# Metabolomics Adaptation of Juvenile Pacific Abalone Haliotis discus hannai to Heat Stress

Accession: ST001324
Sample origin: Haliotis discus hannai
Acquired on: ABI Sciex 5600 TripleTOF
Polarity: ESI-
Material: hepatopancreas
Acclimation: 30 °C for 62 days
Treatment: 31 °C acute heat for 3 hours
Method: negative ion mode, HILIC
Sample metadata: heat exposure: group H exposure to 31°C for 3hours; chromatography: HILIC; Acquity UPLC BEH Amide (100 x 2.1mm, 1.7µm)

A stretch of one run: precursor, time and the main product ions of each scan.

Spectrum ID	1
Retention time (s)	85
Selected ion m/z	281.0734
Peak m/z, norm. int.
41.999, 100
79.958, 25
80.969, 7
106.985, 5
122.972, 5
124.007, 80
END

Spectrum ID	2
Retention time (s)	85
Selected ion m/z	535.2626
Peak m/z, norm. int.
448.195, 4
462.209, 7
463.210, 6
476.220, 53
491.241, 100
END

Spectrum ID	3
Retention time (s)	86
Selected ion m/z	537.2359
Peak m/z, norm. int.
122.975, 29
123.978, 5
163.018, 7
464.211, 10
465.211, 7
471.275, 5
478.225, 58
491.235, 9
492.251, 5
493.246, 100
537.238, 74
END

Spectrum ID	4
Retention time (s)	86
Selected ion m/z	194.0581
Peak m/z, norm. int.
79.956, 100
80.964, 50
86.022, 5
106.980, 21
124.006, 37
END

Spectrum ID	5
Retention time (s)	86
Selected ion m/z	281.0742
Peak m/z, norm. int.
41.999, 85
79.956, 29
80.965, 10
106.979, 20
124.006, 100
END

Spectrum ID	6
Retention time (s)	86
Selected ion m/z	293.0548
Peak m/z, norm. int.
41.997, 8
61.989, 12
78.921, 8
79.958, 12
96.959, 21
106.979, 8
111.022, 78
121.027, 8
122.977, 12
124.004, 17
133.007, 8
135.036, 8
144.027, 8
150.023, 8
220.145, 51
221.155, 100
236.106, 58
281.059, 12
END

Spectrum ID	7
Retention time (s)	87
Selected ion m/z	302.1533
Peak m/z, norm. int.
41.999, 33
58.032, 8
59.014, 8
61.990, 12
78.921, 20
79.956, 12
80.965, 16
87.060, 8
91.052, 12
111.022, 8
119.977, 8
124.007, 16
133.988, 8
150.021, 8
177.066, 100
220.153, 8
221.155, 8
244.067, 26
END

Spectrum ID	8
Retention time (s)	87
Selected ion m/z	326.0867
Peak m/z, norm. int.
59.017, 9
79.960, 18
80.966, 13
86.016, 4
88.037, 4
91.057, 4
98.025, 4
106.976, 9
111.022, 9
119.977, 4
122.977, 9
124.006, 100
127.010, 4
136.002, 9
177.066, 13
183.012, 13
184.021, 9
309.092, 9
END

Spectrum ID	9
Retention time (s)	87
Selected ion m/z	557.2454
Peak m/z, norm. int.
95.049, 25
97.066, 50
107.079, 25
111.018, 50
119.086, 50
124.009, 25
151.111, 25
161.150, 25
163.021, 50
191.142, 50
193.127, 50
235.142, 50
462.227, 75
485.211, 75
487.247, 50
498.193, 50
513.229, 100
525.195, 50
END

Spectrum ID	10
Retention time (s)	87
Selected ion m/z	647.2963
Peak m/z, norm. int.
111.021, 76
122.971, 6
462.197, 6
476.218, 6
491.251, 45
535.223, 100
557.201, 15
END

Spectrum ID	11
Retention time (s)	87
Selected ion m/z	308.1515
Peak m/z, norm. int.
42.000, 33
59.016, 33
61.989, 67
79.961, 67
80.964, 100
84.015, 67
106.980, 33
108.041, 33
111.018, 67
119.977, 67
122.980, 67
124.011, 100
126.057, 33
127.081, 33
128.005, 33
136.012, 67
137.011, 33
150.024, 67
END

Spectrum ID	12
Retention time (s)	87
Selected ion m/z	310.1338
Peak m/z, norm. int.
61.989, 40
73.043, 40
74.032, 20
79.956, 60
80.964, 60
91.061, 20
124.007, 60
136.006, 60
137.011, 40
152.078, 40
157.054, 40
172.078, 40
184.076, 40
192.031, 40
212.101, 40
265.042, 80
280.065, 100
292.063, 60
END

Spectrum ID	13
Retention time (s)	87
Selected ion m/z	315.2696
Peak m/z, norm. int.
59.015, 40
61.989, 20
79.956, 40
80.966, 60
83.049, 40
96.966, 20
111.024, 20
112.027, 20
119.983, 40
122.978, 60
124.007, 40
136.012, 40
147.044, 20
223.028, 60
235.058, 40
255.233, 100
297.242, 60
313.236, 60
END

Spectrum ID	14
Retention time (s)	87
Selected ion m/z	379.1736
Peak m/z, norm. int.
59.016, 13
79.955, 17
111.021, 17
121.991, 9
122.975, 100
124.004, 9
137.096, 13
152.996, 9
163.007, 30
167.103, 13
181.123, 31
193.011, 9
195.141, 22
205.014, 13
211.132, 13
223.131, 72
319.041, 17
352.140, 52
END

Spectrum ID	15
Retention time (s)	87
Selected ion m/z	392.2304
Peak m/z, norm. int.
61.988, 60
79.959, 60
80.967, 60
94.978, 20
96.959, 40
106.975, 20
111.018, 20
119.978, 40
122.974, 40
124.004, 100
124.984, 20
152.005, 40
163.016, 40
165.014, 40
178.021, 40
180.032, 40
219.016, 40
379.251, 60
END

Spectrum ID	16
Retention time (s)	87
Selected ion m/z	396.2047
Peak m/z, norm. int.
41.998, 40
61.989, 40
79.956, 60
80.961, 40
94.982, 20
106.980, 40
108.089, 20
122.978, 100
124.012, 60
136.006, 60
195.136, 40
232.024, 40
243.021, 40
272.061, 40
311.163, 40
314.217, 60
332.227, 80
392.209, 60
END

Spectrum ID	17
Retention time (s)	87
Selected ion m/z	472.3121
Peak m/z, norm. int.
61.992, 25
79.961, 25
106.980, 25
111.016, 25
114.038, 25
119.977, 25
121.995, 25
122.980, 25
123.976, 25
125.006, 25
136.006, 25
140.984, 25
163.018, 50
273.084, 50
279.226, 75
400.318, 50
410.311, 75
428.327, 100
END

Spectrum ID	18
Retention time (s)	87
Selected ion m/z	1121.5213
Peak m/z, norm. int.
472.175, 8
472.316, 16
481.192, 8
585.210, 100
586.220, 12
587.228, 8
END

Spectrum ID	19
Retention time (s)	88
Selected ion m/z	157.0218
Peak m/z, norm. int.
40.010, 7
42.003, 8
57.032, 7
57.977, 7
59.016, 100
61.019, 17
65.003, 7
76.967, 7
78.969, 7
79.961, 17
80.972, 8
83.973, 7
86.005, 7
87.012, 8
94.982, 7
96.965, 8
138.970, 8
141.997, 8
END

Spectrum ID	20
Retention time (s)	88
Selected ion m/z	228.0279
Peak m/z, norm. int.
61.988, 6
79.958, 64
80.965, 100
81.952, 9
93.041, 6
120.043, 6
124.003, 6
136.006, 48
148.038, 45
156.079, 6
178.025, 9
180.018, 6
228.025, 6
END

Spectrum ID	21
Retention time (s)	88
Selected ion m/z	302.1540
Peak m/z, norm. int.
42.000, 23
48.991, 18
58.030, 23
59.016, 12
61.986, 23
78.922, 18
79.956, 23
80.965, 18
91.057, 12
111.024, 12
117.062, 12
122.971, 12
124.007, 23
137.984, 12
150.019, 12
177.067, 100
194.040, 12
244.063, 23
END

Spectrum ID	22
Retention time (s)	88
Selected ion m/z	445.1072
Peak m/z, norm. int.
79.959, 5
80.962, 5
111.019, 23
122.981, 18
124.012, 9
136.009, 9
137.029, 5
139.114, 5
140.985, 5
144.074, 9
149.978, 5
163.020, 28
181.125, 9
223.133, 14
281.061, 100
285.123, 9
289.023, 9
418.179, 9
END

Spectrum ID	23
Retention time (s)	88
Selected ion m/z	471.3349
Peak m/z, norm. int.
69.031, 4
79.961, 4
87.004, 4
96.960, 4
111.022, 9
122.978, 9
123.997, 4
136.006, 4
153.073, 4
163.021, 4
167.098, 4
175.071, 4
204.023, 4
281.056, 9
383.334, 18
399.326, 22
409.318, 9
427.321, 100
END

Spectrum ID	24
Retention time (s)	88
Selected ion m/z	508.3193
Peak m/z, norm. int.
61.988, 33
111.021, 33
122.978, 67
123.979, 33
153.980, 100
163.027, 33
164.026, 33
226.016, 67
241.003, 33
344.124, 33
383.328, 33
384.072, 33
396.210, 33
399.321, 67
426.012, 33
427.333, 100
428.237, 67
471.305, 67
END

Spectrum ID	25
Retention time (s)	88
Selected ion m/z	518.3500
Peak m/z, norm. int.
61.989, 26
79.961, 13
94.979, 13
111.024, 13
122.974, 100
124.014, 13
136.014, 13
153.085, 13
163.020, 52
164.024, 13
206.011, 13
262.040, 13
316.121, 13
325.096, 13
339.204, 13
354.004, 13
500.171, 13
508.294, 13
END

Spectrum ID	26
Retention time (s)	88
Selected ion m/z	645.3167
Peak m/z, norm. int.
111.019, 100
489.266, 5
533.252, 22
END

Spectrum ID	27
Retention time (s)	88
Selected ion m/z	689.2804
Peak m/z, norm. int.
111.028, 25
122.978, 25
124.976, 21
163.018, 50
233.026, 25
237.005, 50
489.266, 50
503.183, 25
533.229, 50
541.170, 25
555.219, 25
577.235, 100
607.197, 50
625.064, 25
629.156, 25
645.208, 25
645.333, 25
671.187, 25
END

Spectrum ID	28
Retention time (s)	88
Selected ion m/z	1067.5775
Peak m/z, norm. int.
266.027, 4
281.242, 4
308.970, 4
463.231, 4
474.232, 4
487.241, 4
507.157, 4
517.210, 4
531.608, 5
533.258, 100
533.573, 4
534.258, 4
535.165, 5
536.069, 4
577.218, 10
585.390, 4
602.338, 4
689.329, 5
END

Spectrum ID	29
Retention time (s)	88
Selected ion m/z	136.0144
Peak m/z, norm. int.
79.959, 100
80.965, 46
END

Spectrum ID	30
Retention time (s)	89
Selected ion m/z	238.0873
Peak m/z, norm. int.
59.015, 5
61.990, 5
79.958, 56
80.965, 21
82.960, 6
106.980, 16
124.006, 100
125.014, 5
152.002, 18
177.005, 5
END
